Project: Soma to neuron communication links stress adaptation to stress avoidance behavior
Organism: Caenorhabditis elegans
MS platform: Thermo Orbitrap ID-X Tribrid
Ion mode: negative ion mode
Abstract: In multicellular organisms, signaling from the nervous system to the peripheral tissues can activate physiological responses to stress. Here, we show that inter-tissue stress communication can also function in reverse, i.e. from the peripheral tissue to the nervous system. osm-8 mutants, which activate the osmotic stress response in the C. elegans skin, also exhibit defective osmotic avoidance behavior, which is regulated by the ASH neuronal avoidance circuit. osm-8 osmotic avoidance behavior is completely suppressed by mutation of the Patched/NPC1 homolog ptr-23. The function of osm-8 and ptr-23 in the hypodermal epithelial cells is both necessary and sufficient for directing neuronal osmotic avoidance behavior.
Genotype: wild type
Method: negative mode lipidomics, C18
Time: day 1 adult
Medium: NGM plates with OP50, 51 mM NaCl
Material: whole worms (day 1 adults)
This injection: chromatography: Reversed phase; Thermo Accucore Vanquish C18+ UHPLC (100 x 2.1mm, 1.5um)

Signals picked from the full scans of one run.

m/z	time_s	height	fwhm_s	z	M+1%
817.501	423	8.0e4	8	-	-
517.229	423	8.0e4	24	-	-
861.492	423	5.8e4	8	-	-
861.601	423	5.3e4	12	-	-
796.513	424	2.9e5	8	1	44
846.528	424	2.1e5	14	1	51
737.439	424	1.4e5	6	-	-
489.270	424	1.2e5	221	-	-
457.244	424	1.0e5	317	-	-
281.139	424	9.2e4	62	-	-
296.267	424	5.7e4	59	-	-
357.264	424	5.5e4	164	-	-
760.513	426	1.9e5	12	1	55
429.213	426	1.6e5	655	-	-
428.373	426	8.6e4	14	-	-
473.202	426	5.6e4	85	-	-
323.150	426	5.3e4	20	-	-
371.171	427	1.6e5	783	-	-
780.517	427	6.7e4	9	-	-
443.192	427	6.6e4	225	-	-
415.342	429	3.3e5	8	1	30
379.282	429	1.9e5	6	-	-
778.502	429	1.5e5	8	-	-
756.517	429	1.5e5	14	1	53
323.295	429	1.3e5	8	-	-
515.431	429	1.0e5	6	-	-
930.547	429	7.9e4	8	-	-
742.502	429	6.4e4	53	-	-
501.234	431	7.2e4	129	-	-
731.465	432	4.6e5	9	1	44
399.238	432	1.2e5	186	-	-
267.124	432	9.8e4	271	-	-
503.213	432	8.9e4	14	-	-
889.534	432	6.8e4	14	-	-
507.366	434	3.1e5	9	1	34
968.562	434	2.5e5	17	-	-
367.249	434	6.8e4	326	-	-
257.212	434	5.6e4	38	-	-
605.376	434	5.4e4	8	-	-
423.384	435	3.5e5	8	1	30
693.449	435	2.5e5	8	-	-
519.281	435	1.5e5	37	-	-
373.223	435	9.8e4	244	-	-
682.444	435	9.1e4	9	-	-
397.223	435	6.6e4	347	-	-
970.568	435	6.5e4	15	-	-
368.317	437	1.6e5	8	-	-
858.585	437	1.3e5	11	1	54
397.332	437	1.0e5	37	-	-
353.306	437	5.9e4	224	-	-
760.549	437	5.5e4	12	-	-
886.486	437	5.3e4	6	-	-
447.187	437	5.3e4	55	-	-
281.103	437	5.2e4	72	-	-
543.281	437	5.1e4	58	-	-
779.486	438	1.1e5	9	-	-
425.399	438	6.0e4	11	-	-
786.507	440	4.9e5	11	1	53
872.544	440	1.8e5	14	1	70
886.605	440	7.7e4	11	-	-
969.565	441	1.5e5	17	-	-
782.497	441	7.4e4	9	-	-
602.508	441	7.4e4	6	-	-
855.502	443	2.8e5	6	1	46
341.124	443	5.8e4	300	-	-
457.426	444	3.8e5	8	1	31
414.358	444	2.3e5	8	-	-
801.470	444	1.6e5	9	1	51
757.521	444	5.5e4	6	-	-
708.460	446	5.3e4	17	-	-
892.531	447	1.7e5	8	1	58
583.458	447	1.2e5	6	-	-
760.512	447	1.2e5	11	1	38
963.520	447	8.6e4	6	-	-
758.533	449	1.6e5	9	1	47
332.143	449	5.6e4	152	-	-
744.518	450	1.1e5	9	-	-
720.460	452	2.9e5	8	1	38
918.546	452	1.4e5	12	1	46
774.507	452	6.3e4	9	-	-
346.158	452	5.3e4	56	-	-
545.296	453	6.3e4	181	-	-
601.505	455	2.7e5	9	-	-
730.502	455	6.5e4	8	-	-
515.322	455	5.4e4	114	-	-
812.522	456	4.2e5	9	1	50
757.480	456	2.9e5	9	-	-
806.497	456	1.3e5	5	-	-
417.249	456	1.1e5	461	-	-
339.181	456	6.9e4	82	-	-
513.270	456	5.6e4	58	-	-
910.580	458	9.7e4	11	-	-
788.537	458	6.3e4	20	-	-
573.328	458	5.2e4	117	-	-
872.543	459	1.7e5	9	1	72
515.468	459	1.2e5	6	1	40
425.327	459	9.1e4	171	-	-
297.171	459	7.2e4	187	-	-
439.379	459	5.7e4	40	-	-
968.562	461	2.1e5	14	1	53
